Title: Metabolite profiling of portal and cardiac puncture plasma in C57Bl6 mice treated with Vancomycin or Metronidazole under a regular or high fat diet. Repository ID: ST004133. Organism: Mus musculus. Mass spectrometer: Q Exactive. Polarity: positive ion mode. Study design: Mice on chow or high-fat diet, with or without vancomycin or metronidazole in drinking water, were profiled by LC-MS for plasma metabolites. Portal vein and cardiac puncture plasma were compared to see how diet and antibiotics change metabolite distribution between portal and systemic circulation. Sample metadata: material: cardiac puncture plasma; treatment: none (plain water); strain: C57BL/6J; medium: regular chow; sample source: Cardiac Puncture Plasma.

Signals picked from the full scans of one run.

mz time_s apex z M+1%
185.030 139 3.5e5 - -
250.176 139 3.3e5 - -
167.106 139 3.2e5 - -
211.132 139 2.5e5 - -
377.168 139 2.4e5 - -
466.407 139 2.3e5 - -
161.131 139 2.2e5 - -
152.070 139 2.1e5 - -
272.220 139 1.9e5 - -
496.204 139 1.8e5 - -
116.106 139 1.7e5 - -
105.069 139 1.7e5 - -
358.109 139 1.7e5 - -
195.101 139 1.1e6 - -
246.058 139 8.1e5 1 13
224.184 139 6.2e5 - -
131.106 139 5.6e5 - -
217.161 139 5.4e5 - -
190.069 139 3.7e5 - -
209.116 139 3.4e5 - -
191.127 139 2.6e5 - -
300.287 139 2.5e5 - -
73.064 139 2.5e5 - -
303.178 139 2.1e5 - -
540.231 139 2.1e5 - -
200.163 140 1.2e6 1 13
279.091 140 4.3e5 1 21
452.391 140 4.1e5 1 25
346.145 140 3.1e5 - -
615.428 140 2.5e6 1 34
177.090 140 9.8e5 - -
200.042 140 2.3e5 - -
114.028 140 2.3e5 - -
253.052 140 1.5e6 1 12
370.059 140 5.6e5 1 17
145.060 140 5.2e5 - -
189.063 140 4.8e5 - -
232.068 140 1.3e6 - -
308.204 140 6.6e5 1 19
230.174 140 6.3e5 1 19
212.163 140 5.8e5 1 16
139.075 140 5.3e5 - -
424.360 140 4.5e5 1 28
182.019 140 3.8e5 - -
208.059 140 2.2e5 - -
276.178 141 6.1e5 1 16
159.101 141 1.8e5 - -
74.096 141 7.9e5 1 7
149.026 141 7.8e5 - -
249.031 141 4.1e5 1 8
244.225 141 3.2e5 - -
186.148 141 4.5e5 - -
275.080 141 2.9e5 - -
171.039 141 1.9e5 - -
266.137 141 4.4e5 1 15
198.148 142 5.8e5 1 15
276.128 142 3.5e5 - -
364.220 142 1.8e5 - -
342.064 142 1.4e6 - -
132.101 142 6.4e5 - -
242.173 142 4.8e5 - -
191.106 142 3.9e5 - -
102.091 142 2.5e5 - -
325.038 142 1.7e5 - -
212.091 142 4.3e5 - -
85.039 142 1.7e5 - -
369.349 143 7.5e5 1 29
242.210 143 7.4e5 1 18
216.158 143 6.4e5 - -
424.303 143 2.4e5 - -
203.076 143 1.2e6 1 8
361.137 143 1.1e6 1 20
302.230 143 3.5e5 1 21
171.148 143 6.1e5 - -
171.050 143 3.7e5 - -
174.050 144 1.4e6 - -
128.045 144 7.7e5 - -
109.101 144 2.2e5 - -
160.071 144 2.0e5 - -
155.106 144 7.6e5 1 10
173.136 145 2.9e5 - -
223.987 145 3.6e5 - -
202.143 145 3.5e5 - -
288.215 146 5.9e5 1 18
184.132 146 3.9e5 1 10
286.210 146 2.2e5 - -
397.380 146 2.6e5 - -
383.364 147 1.7e5 1 34
391.281 148 3.8e5 1 28
426.318 148 2.9e5 - -
269.184 148 2.7e5 - -
86.096 148 5.1e5 - -
682.121 148 1.8e5 - -
216.194 149 1.5e6 1 13
170.117 149 9.9e5 - -
274.199 149 4.5e5 1 16
132.101 150 1.9e6 1 7
251.183 150 4.6e5 1 13
332.252 150 3.1e5 - -
158.117 150 2.1e5 - -
157.035 151 2.5e5 - -
461.855 151 2.0e5 - -
146.059 151 2.2e5 - -
188.127 151 4.6e5 - -
114.029 152 5.3e5 - -
259.061 152 3.2e5 - -
128.106 152 2.1e5 - -
463.853 153 2.0e5 - -
171.075 154 7.5e5 - -
177.090 155 6.1e5 1 13
247.053 156 6.8e5 1 11
156.101 156 8.5e5 - -
151.005 157 9.7e5 - -
223.025 157 8.1e5 1 7
250.986 159 2.9e5 - -
336.050 159 2.9e5 - -
295.046 159 2.8e5 - -
228.158 159 2.0e5 - -
342.042 159 1.9e5 - -
208.041 160 2.1e5 - -
144.981 160 2.9e5 - -
147.043 161 2.8e5 - -
193.142 162 7.4e5 1 9
135.101 162 3.8e5 - -
222.074 163 1.8e5 - -
784.658 163 1.8e5 - -
273.096 163 4.5e5 - -
194.080 164 1.4e6 - -
234.086 165 1.2e6 - -
260.076 165 3.3e5 1 14
174.111 165 4.5e5 - -
259.187 168 3.1e5 - -
233.090 169 1.9e6 - -
74.060 169 3.6e5 - -
199.143 169 1.8e5 - -
263.104 169 3.5e5 1 14
186.111 169 1.9e5 - -
144.981 170 4.2e5 - -
130.064 170 3.4e5 - -
131.533 170 2.4e5 - -
146.979 170 2.3e5 - -
234.094 170 2.3e5 - -
232.117 170 1.7e5 - -
248.109 170 3.0e5 - -
128.053 171 4.7e5 - -
166.052 171 2.0e5 - -
218.059 172 4.6e5 - -
237.168 172 2.8e5 - -
700.565 172 2.4e5 - -
249.081 172 8.4e5 1 8
243.096 172 7.7e5 1 13
247.106 173 2.3e6 - -
294.138 173 9.0e5 - -
157.023 173 2.5e5 - -
224.090 173 2.4e5 - -
172.096 173 2.4e5 - -
181.052 173 8.9e5 - -
160.096 173 3.6e5 1 10
715.057 173 4.6e5 1 8
711.063 174 5.2e5 1 8
131.044 174 2.8e5 - -
165.111 175 2.7e5 - -
158.080 176 4.6e5 - -
202.106 176 1.7e5 - -
106.064 176 5.9e5 - -
337.173 176 2.2e5 1 23
338.047 177 5.1e5 - -
267.095 177 2.9e5 1 15
81.033 177 3.7e5 - -
285.045 177 2.1e5 - -
373.271 177 1.8e5 - -
497.057 177 1.9e5 - -
444.053 178 3.0e5 - -
117.054 178 8.2e5 - -
99.043 178 4.9e5 1 8
709.066 178 2.7e5 - -
262.036 180 2.5e5 - -
713.060 181 6.0e5 - -
179.127 181 3.7e5 - -
446.051 181 3.5e5 - -
501.051 181 2.1e5 - -
130.085 181 5.3e5 - -
448.048 182 2.4e5 - -
81.033 182 4.3e5 - -
74.096 182 5.8e5 - -
144.981 183 2.7e5 - -
299.267 183 1.8e5 1 24
133.049 183 4.9e5 - -
97.039 183 2.8e5 - -
499.054 183 2.4e5 - -
267.057 185 1.9e5 - -
128.045 185 5.2e5 - -
131.117 185 4.4e5 1 9
717.054 185 2.9e5 - -
76.272 186 3.4e5 - -
143.044 186 1.9e5 - -
229.080 186 1.7e5 - -
144.981 187 7.6e5 - -
340.044 187 4.1e5 - -
146.979 187 3.8e5 - -
